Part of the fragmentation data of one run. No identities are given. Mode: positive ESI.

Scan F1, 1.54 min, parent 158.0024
mz	Abundance (%)
63.9979	16
72.9866	10
79.0211	100
81.0171	5
97.9688	5
106.9924	10
116.9769	16

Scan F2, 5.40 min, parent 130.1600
mz	Abundance (%)
74.0965	22
130.1592	100

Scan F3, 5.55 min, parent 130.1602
mz	Abundance (%)
74.0965	16
130.1592	100

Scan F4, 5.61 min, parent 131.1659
mz	Abundance (%)
57.0696	9
74.0967	100
86.0969	13
88.9818	8
131.1628	57

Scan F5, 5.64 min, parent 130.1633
mz	Abundance (%)
74.0965	100
75.0996	11
78.9969	11

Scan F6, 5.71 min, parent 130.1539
mz	Abundance (%)
74.0964	100

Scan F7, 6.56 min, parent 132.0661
mz	Abundance (%)
74.0966	21
130.1594	100
132.0657	3

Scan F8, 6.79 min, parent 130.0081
mz	Abundance (%)
74.0968	100
88.9822	21

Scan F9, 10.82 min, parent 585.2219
mz	Abundance (%)
216.1231	4
279.0396	100
280.0419	12
297.0500	4
329.1728	38
330.1773	5

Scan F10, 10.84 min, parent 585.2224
mz	Abundance (%)
216.1223	5
279.0394	100
280.0423	12
329.1726	41

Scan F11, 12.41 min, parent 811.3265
mz	Abundance (%)
409.1622	100
410.1659	27
411.1685	7
425.1360	60
426.1393	15
427.1374	5

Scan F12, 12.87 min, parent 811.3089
mz	Abundance (%)
409.1627	19
410.1667	4
425.1360	100
426.1397	27
427.1357	7

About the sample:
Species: Pseudo-nitzschia multistriata
Acquired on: Bruker Daltonics maXis series
Preparation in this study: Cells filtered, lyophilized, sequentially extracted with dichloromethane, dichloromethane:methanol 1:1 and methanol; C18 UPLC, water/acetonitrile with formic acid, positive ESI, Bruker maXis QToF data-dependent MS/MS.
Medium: artificial sea water
Material: cell pellet endo-metabolites
Data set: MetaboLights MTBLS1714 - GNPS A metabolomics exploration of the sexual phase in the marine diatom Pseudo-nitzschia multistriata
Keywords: GNPS Metabolomics MetaboLights
